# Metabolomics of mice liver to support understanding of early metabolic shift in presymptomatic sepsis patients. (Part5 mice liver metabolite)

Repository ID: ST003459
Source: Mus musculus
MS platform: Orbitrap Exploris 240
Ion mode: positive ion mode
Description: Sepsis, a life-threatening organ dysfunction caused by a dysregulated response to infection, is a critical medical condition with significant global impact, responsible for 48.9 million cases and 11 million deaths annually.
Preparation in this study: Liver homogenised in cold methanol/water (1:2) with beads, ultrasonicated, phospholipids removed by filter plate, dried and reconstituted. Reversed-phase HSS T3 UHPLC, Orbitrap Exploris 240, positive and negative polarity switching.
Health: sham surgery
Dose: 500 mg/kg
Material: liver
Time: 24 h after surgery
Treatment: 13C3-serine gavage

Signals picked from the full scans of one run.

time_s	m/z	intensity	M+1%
587	134.959	1.1e5	-
588	267.194	1.7e5	-
588	323.916	1.0e5	-
588	406.120	2.7e5	-
588	227.201	2.6e5	-
588	571.931	1.5e5	-
588	200.128	8.8e4	-
589	244.227	1.0e5	-
589	209.190	1.6e5	-
589	179.107	9.7e4	-
589	631.392	9.0e4	-
591	299.222	1.2e5	-
591	240.232	1.1e5	-
591	294.920	7.0e5	-
591	521.773	4.7e5	-
591	214.217	2.6e5	-
591	87.077	2.2e5	-
591	383.141	2.0e5	-
591	535.400	1.3e5	-
593	301.237	1.6e5	-
593	189.112	1.2e5	-
593	257.248	8.9e4	-
594	343.332	7.0e5	24
595	289.237	1.7e5	-
595	311.219	1.6e5	-
595	513.387	1.3e5	-
595	355.246	1.2e5	-
595	190.077	1.2e5	-
595	87.084	4.3e5	-
596	276.290	1.2e5	-
596	199.126	9.3e4	-
597	571.429	2.6e5	-
597	412.378	1.4e5	-
597	127.112	1.2e5	-
597	356.352	1.1e5	-
597	294.920	1.0e6	-
597	507.793	4.6e5	-
597	285.242	3.1e5	-
597	149.961	2.2e5	-
597	329.211	1.9e5	-
597	243.195	1.7e5	-
597	614.448	1.2e5	-
598	590.322	1.8e5	-
598	570.421	1.6e5	-
598	469.296	8.9e4	-
599	445.120	2.2e5	-
599	223.064	1.9e5	-
599	526.395	1.6e5	-
599	167.055	1.4e5	-
599	463.131	1.1e6	41
599	480.157	3.3e5	37
599	371.101	3.1e5	-
599	297.082	2.7e5	-
599	482.369	1.3e5	-
599	438.342	1.2e5	-
599	99.080	9.2e4	-
599	287.149	9.0e4	-
599	123.055	9.0e4	-
600	513.322	9.6e4	-
600	163.075	8.9e4	-
601	358.241	1.8e5	-
601	269.211	9.9e4	-
601	359.243	9.9e4	-
601	548.452	9.2e4	-
601	566.322	4.4e5	33
602	542.322	8.1e5	25
602	491.374	9.2e4	-
603	353.230	4.0e5	-
603	367.251	1.9e5	-
603	400.342	1.6e5	-
603	557.348	9.9e4	-
603	294.240	3.4e5	-
603	804.490	1.4e5	-
603	348.274	1.1e5	-
604	309.240	1.2e5	-
604	398.233	1.2e5	-
605	549.416	2.0e5	68
605	587.869	1.1e5	-
606	125.096	8.9e4	-
608	360.362	1.7e5	-
608	144.066	8.9e4	-
609	223.169	8.8e4	-
609	228.232	9.9e5	16
609	250.214	1.7e5	-
611	321.240	1.3e5	-
611	535.335	9.3e4	-
612	313.274	5.1e5	20
613	299.258	7.8e5	20
613	503.822	6.5e5	-
613	471.796	3.5e5	-
613	507.793	2.6e5	-
613	521.773	2.4e5	-
613	387.322	1.0e5	-
614	542.426	9.1e4	-
614	320.316	1.7e5	-
614	498.400	1.1e5	-
614	318.264	9.2e4	-
615	261.242	5.6e5	-
615	303.289	1.8e5	-
615	98.079	9.0e4	-
616	568.340	5.1e5	34
616	326.269	2.0e5	-
616	111.080	8.8e4	-
617	363.172	7.0e5	24
617	385.154	4.8e5	20
617	311.295	1.7e5	-
617	305.269	1.5e5	-
617	394.214	1.2e5	-
618	527.403	1.9e5	60
618	352.246	1.0e5	-
618	135.080	8.9e4	-
618	283.263	3.7e5	24
619	325.235	1.8e5	-
619	521.326	9.8e4	-
620	485.811	6.9e5	-
620	503.822	4.0e5	-
620	399.272	9.2e4	-
620	544.340	5.9e5	31
620	370.295	2.6e5	-
622	414.321	1.2e5	-
622	313.177	8.7e4	-
624	520.340	9.6e5	28
624	127.112	1.0e5	-
624	535.335	9.2e4	-
624	570.356	9.2e4	-
625	463.343	1.3e5	-
625	458.348	1.1e5	-
626	441.330	1.2e5	-
626	364.342	4.5e5	24
626	487.210	2.0e5	-
626	347.316	1.6e5	-
627	471.236	4.2e5	20
627	444.299	2.8e5	-
627	449.254	2.4e5	-
627	265.253	9.5e4	-
628	371.101	3.2e5	35
629	776.574	1.5e5	-
629	609.380	9.7e4	-
630	228.232	4.1e5	-
630	732.547	2.4e5	33
631	820.599	9.8e4	-
632	314.269	1.7e5	-
632	689.524	1.2e5	-
633	505.390	1.3e5	-
633	273.185	9.9e4	-
633	521.829	9.3e4	-
634	644.494	4.3e5	38
634	502.839	1.5e5	-
634	694.496	1.4e5	-
634	181.987	1.1e5	-
634	564.359	8.8e4	-
635	470.812	8.4e5	-
635	488.325	8.2e5	22
635	507.793	7.2e5	-
635	408.368	6.4e5	26
635	294.920	5.6e5	-
635	521.773	5.5e5	-
635	600.468	5.3e5	-
635	493.281	2.8e5	-
635	481.818	1.7e5	-
635	391.342	1.3e5	-
635	469.296	9.8e4	-
636	379.238	4.3e5	31
636	250.086	3.0e5	-
636	515.263	2.4e5	-
636	362.211	2.0e5	-
636	531.237	1.0e5	-
636	254.248	1.0e5	-
636	384.193	1.2e5	-
636	572.452	1.1e5	-
636	463.343	9.3e4	-
637	546.355	4.6e5	25
638	173.117	2.7e5	-
638	125.096	1.2e5	-
638	303.253	9.2e5	14
638	172.133	8.7e5	9
638	285.242	7.0e5	21
638	155.107	5.0e5	-
638	188.128	2.7e5	-
638	352.246	1.6e5	-
638	189.112	1.5e5	-
638	361.306	1.1e5	-
638	565.855	1.0e5	-
638	543.842	9.0e4	-
639	194.115	7.6e5	-
639	341.209	2.1e5	-
639	187.133	1.0e5	-
639	135.080	1.0e5	-
639	137.096	9.0e4	-
640	320.279	8.9e4	-
640	776.574	1.6e5	-
640	771.476	1.1e5	-
640	363.311	9.9e4	-
641	749.463	1.3e5	95
642	491.309	9.7e4	-
642	452.395	6.6e5	29
642	532.351	6.5e5	25
642	727.450	2.0e5	88
642	279.232	1.8e5	-
642	686.439	1.6e5	-
642	457.350	1.1e5	-
642	477.301	9.4e4	-
642	225.185	9.1e4	-
643	705.437	2.5e5	99
643	401.337	1.8e5	-
643	559.289	1.1e5	-
643	733.552	9.6e4	-
644	688.521	3.0e5	-
644	261.221	1.9e5	-
645	683.424	4.0e5	71
645	504.388	1.4e5	-
645	223.169	8.8e4	-
646	601.471	1.7e5	-
646	469.295	8.7e4	-
646	89.964	8.7e4	-
647	661.411	4.7e5	82
647	225.148	9.6e4	-
648	470.812	9.1e5	-
648	294.920	8.7e5	-
648	483.377	1.1e5	-
648	281.912	1.1e5	-
648	570.356	9.3e4	-
648	181.987	9.0e4	-
648	556.442	5.6e5	34
648	368.425	3.4e5	-
648	129.055	8.9e4	-
649	639.398	5.9e5	92
649	200.128	9.0e4	-
649	111.080	8.8e4	-
649	319.284	8.8e4	-
649	512.416	6.2e5	28
649	496.421	6.1e5	34
649	576.378	3.3e5	27
650	617.385	7.3e5	73
650	507.369	9.4e4	-
651	297.242	9.4e4	-
651	294.920	7.0e5	-
651	468.389	5.3e5	29
651	336.326	3.3e5	28
651	716.516	1.3e5	-
652	485.356	1.4e5	-
652	281.247	1.4e5	-
652	358.308	1.1e5	-
652	602.429	9.9e4	-
653	595.372	8.2e5	77
653	424.363	3.2e5	-
653	380.337	1.5e5	-
653	672.489	1.8e5	36
653	463.343	1.6e5	-
653	332.860	9.6e4	-
654	291.232	1.1e5	-
655	573.358	8.4e5	71
655	441.330	2.0e5	-
655	354.270	1.0e5	-
655	193.143	9.7e4	-
655	580.417	8.7e4	-
656	540.447	4.3e5	33
656	628.463	2.4e5	-
656	620.404	2.2e5	-
656	536.390	9.8e4	-
657	551.345	9.3e5	63
657	360.290	1.4e5	-
657	421.341	9.7e4	-
657	419.818	9.6e4	-
657	399.358	4.7e5	25
658	369.428	9.8e4	-
659	776.573	2.2e5	-
659	397.303	9.2e4	-
659	529.332	7.9e5	70
659	468.289	1.3e5	-
660	732.547	3.4e5	37
660	514.376	1.1e5	-
661	584.473	1.6e5	-
661	507.319	6.8e5	59
661	255.232	4.7e5	14
661	540.411	2.3e5	40
661	237.221	2.0e5	-
661	682.487	1.9e5	-
661	664.428	1.4e5	-
661	492.364	9.7e4	-
662	253.214	7.2e5	13
662	688.521	4.8e5	37
662	85.101	8.6e4	-
663	644.494	5.7e5	41
663	952.578	1.8e5	68
664	485.306	3.8e5	-
664	496.385	2.1e5	-
664	701.408	1.3e5	-
665	600.468	8.5e5	35
665	522.355	6.1e5	33
665	422.327	1.0e5	-
665	286.274	9.8e4	-
665	269.211	9.5e4	-
665	543.842	8.7e4	-
665	908.552	2.7e5	64
665	429.240	1.6e5	-
665	708.457	1.2e5	-
665	463.293	1.2e5	-
667	556.442	9.9e5	34
667	496.340	1.5e5	-
667	452.358	1.1e5	-
667	535.335	1.1e5	-
667	413.266	1.0e6	30
667	864.526	3.6e5	55
667	71.086	2.8e5	-
668	660.308	9.0e5	-
668	358.368	1.8e5	-
668	312.362	1.8e5	-
669	512.416	1.1e6	32
669	507.793	9.4e5	-
669	481.819	3.3e5	-
669	98.079	1.0e5	-
669	453.466	8.8e4	-
670	327.078	9.1e4	-
671	297.241	2.2e5	-
671	150.027	1.1e5	-
671	746.563	1.0e5	-
671	820.499	4.9e5	49
671	292.285	3.3e5	-
671	513.322	1.1e5	-
672	659.287	3.0e5	-
672	637.305	2.7e5	35
672	675.262	1.2e5	-
672	512.316	1.2e5	-
673	380.337	9.0e5	23
673	503.822	6.6e5	-
673	363.311	6.3e5	23
673	776.473	3.8e5	61
673	507.793	3.3e5	-
673	584.437	2.6e5	-
673	691.350	1.4e5	-
673	407.336	1.3e5	-
673	87.084	1.9e5	-
674	319.284	1.0e6	18
674	336.311	6.2e5	25
675	540.410	2.3e5	30
675	684.297	1.2e5	-
675	679.341	1.0e5	-
675	237.221	8.7e4	-
676	732.447	3.7e5	51
676	269.248	3.5e5	20
677	688.421	3.1e5	-
677	556.342	1.5e5	-
677	309.240	1.2e5	-
678	557.348	1.5e5	-
678	315.253	9.7e4	-
678	280.263	2.3e5	-
679	689.425	1.4e5	-
680	644.395	2.8e5	49
680	600.368	1.7e5	-
680	349.237	1.9e5	-
681	601.373	1.1e5	-
681	452.358	1.1e5	-
681	99.044	1.1e5	-
682	426.324	1.2e5	-
682	193.143	9.2e4	-
682	364.834	9.3e4	-
683	289.274	1.9e5	-
683	790.588	1.6e5	-
683	404.311	1.0e5	-
684	350.327	1.4e5	-
684	699.267	3.2e5	-
685	746.563	3.3e5	40
686	702.536	4.4e5	45
686	434.852	9.7e4	-
687	678.338	4.5e5	-
687	661.312	2.9e5	-
688	554.409	1.8e5	-
688	70.065	9.2e4	-
689	658.510	6.1e5	40
690	163.977	1.2e6	-
690	503.822	8.7e5	-
690	471.796	5.6e5	-
690	294.920	5.6e5	-
690	470.812	4.8e5	-
690	149.961	2.7e5	-
690	548.452	1.9e5	45
690	513.415	1.7e5	-
690	181.987	1.7e5	-
690	477.301	1.0e5	-
690	700.264	1.1e5	-
691	614.484	8.0e5	34
692	698.264	8.9e5	-
692	595.372	8.8e4	-
693	553.407	5.0e5	-
694	526.431	1.0e6	29
694	255.158	9.2e4	-
694	570.458	8.8e5	36
694	747.567	1.1e5	-
694	139.112	8.8e4	-
696	87.084	2.0e5	-
696	522.355	1.3e5	-
696	482.405	8.6e5	27
696	469.329	9.3e4	-
696	479.371	9.1e4	-
697	683.293	6.4e5	-
698	438.379	5.9e5	-
698	371.363	2.6e5	-
699	272.258	2.0e5	-
699	237.221	1.5e5	-
